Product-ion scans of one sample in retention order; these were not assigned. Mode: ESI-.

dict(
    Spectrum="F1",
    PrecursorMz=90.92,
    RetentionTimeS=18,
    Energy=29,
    peaks=[(58.90, 5), (90.73, 9999)]
)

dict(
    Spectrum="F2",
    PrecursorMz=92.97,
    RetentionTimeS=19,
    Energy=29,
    peaks=[(60.95, 6), (92.80, 9999)]
)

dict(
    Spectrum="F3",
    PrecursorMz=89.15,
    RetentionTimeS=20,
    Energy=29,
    peaks=[(88.80, 9999)]
)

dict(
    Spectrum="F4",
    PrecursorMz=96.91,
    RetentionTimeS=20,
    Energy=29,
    peaks=[(52.72, 292), (96.67, 9999)]
)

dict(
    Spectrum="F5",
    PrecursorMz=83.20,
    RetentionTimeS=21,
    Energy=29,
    peaks=[(82.70, 9999)]
)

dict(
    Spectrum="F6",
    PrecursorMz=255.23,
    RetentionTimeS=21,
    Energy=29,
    peaks=[(148.04, 165), (179.86, 167), (180.85, 154), (195.14, 450), (206.94, 556), (209.22, 126), (211.14, 978), (219.87, 114), (225.34, 387), (227.50, 387), (233.44, 221), (235.90, 1051), (237.21, 1708), (238.06, 288), (239.14, 275), (255.21, 9999)]
)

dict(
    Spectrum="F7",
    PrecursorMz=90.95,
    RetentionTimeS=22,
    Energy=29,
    peaks=[(89.94, 671), (90.69, 9999)]
)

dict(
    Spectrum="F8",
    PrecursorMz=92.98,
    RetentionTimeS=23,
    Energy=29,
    peaks=[(60.89, 9), (61.89, 3), (92.72, 9999)]
)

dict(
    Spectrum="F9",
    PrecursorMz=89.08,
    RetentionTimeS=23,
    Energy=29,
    peaks=[(87.93, 414), (88.75, 9999)]
)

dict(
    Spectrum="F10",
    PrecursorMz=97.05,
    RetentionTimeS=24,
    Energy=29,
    peaks=[(52.66, 9999)]
)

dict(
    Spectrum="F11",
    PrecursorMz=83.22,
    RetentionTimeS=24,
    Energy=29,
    peaks=[(82.80, 9999)]
)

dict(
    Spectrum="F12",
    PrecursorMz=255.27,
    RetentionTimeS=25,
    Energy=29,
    peaks=[(88.54, 598), (160.62, 324), (194.85, 325), (210.11, 322), (211.23, 709), (234.35, 668), (235.92, 1388), (237.07, 3762), (240.95, 364), (255.24, 9999)]
)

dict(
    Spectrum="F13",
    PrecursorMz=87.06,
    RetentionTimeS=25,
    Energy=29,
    peaks=[(86.11, 1008), (86.79, 9999)]
)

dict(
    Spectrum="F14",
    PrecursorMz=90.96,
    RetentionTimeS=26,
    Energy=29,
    peaks=[(89.89, 503), (90.85, 9999)]
)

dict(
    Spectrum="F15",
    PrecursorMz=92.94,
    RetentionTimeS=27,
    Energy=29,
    peaks=[(73.88, 4), (92.79, 9999)]
)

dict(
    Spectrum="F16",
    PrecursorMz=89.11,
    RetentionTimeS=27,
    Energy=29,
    peaks=[(87.78, 325), (88.75, 9999)]
)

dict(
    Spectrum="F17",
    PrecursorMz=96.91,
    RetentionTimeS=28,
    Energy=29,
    peaks=[(52.71, 323), (96.66, 9999)]
)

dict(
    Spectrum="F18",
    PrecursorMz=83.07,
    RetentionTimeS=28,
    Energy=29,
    peaks=[(82.73, 9999)]
)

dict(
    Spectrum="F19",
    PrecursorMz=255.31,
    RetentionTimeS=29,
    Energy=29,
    peaks=[(112.79, 564), (125.17, 1023), (193.20, 608), (194.20, 285), (195.16, 1051), (196.07, 548), (210.12, 267), (210.93, 289), (225.27, 396), (228.73, 224), (229.48, 396), (236.88, 4487), (255.12, 9999)]
)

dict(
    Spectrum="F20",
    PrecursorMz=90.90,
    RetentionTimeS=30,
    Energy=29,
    peaks=[(70.96, 3), (90.75, 9999)]
)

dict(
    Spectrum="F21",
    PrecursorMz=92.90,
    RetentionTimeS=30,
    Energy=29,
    peaks=[(60.94, 6), (92.73, 9999)]
)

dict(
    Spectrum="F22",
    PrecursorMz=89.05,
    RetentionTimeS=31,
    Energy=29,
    peaks=[(88.71, 9999)]
)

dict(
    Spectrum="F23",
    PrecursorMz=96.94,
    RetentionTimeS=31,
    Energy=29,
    peaks=[(52.66, 286), (96.72, 9999)]
)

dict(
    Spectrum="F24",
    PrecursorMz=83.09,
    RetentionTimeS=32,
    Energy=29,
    peaks=[(82.76, 9999)]
)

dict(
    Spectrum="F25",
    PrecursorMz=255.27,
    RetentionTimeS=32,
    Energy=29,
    peaks=[(88.95, 463), (122.93, 870), (123.85, 575), (127.96, 333), (147.84, 735), (160.03, 569), (179.95, 333), (190.73, 413), (210.51, 1142), (211.98, 1485), (212.76, 467), (228.90, 1242), (236.09, 2442), (237.26, 799), (242.58, 2123), (245.53, 2071), (255.21, 9999)]
)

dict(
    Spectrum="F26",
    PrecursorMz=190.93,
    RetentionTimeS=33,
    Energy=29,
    peaks=[(110.75, 9999), (172.75, 3867)]
)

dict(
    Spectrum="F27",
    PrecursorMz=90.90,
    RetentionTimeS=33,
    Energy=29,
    peaks=[(59.96, 4), (90.84, 9999)]
)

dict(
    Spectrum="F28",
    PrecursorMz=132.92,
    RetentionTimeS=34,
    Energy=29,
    peaks=[(114.76, 1865), (132.77, 9999)]
)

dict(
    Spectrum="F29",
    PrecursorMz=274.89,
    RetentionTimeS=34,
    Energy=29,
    peaks=[(114.83, 886), (157.88, 2337), (158.85, 9999), (256.97, 634)]
)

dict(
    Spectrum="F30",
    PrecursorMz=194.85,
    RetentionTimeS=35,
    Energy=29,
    peaks=[(96.77, 9999)]
)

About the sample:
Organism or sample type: Nicotiana tabacum
Method: LC-MS negative ion mode, Thermo LTQ
Strain: White Burley
Material: leaf
Title: M-CMV infected Nicotiana tabacum
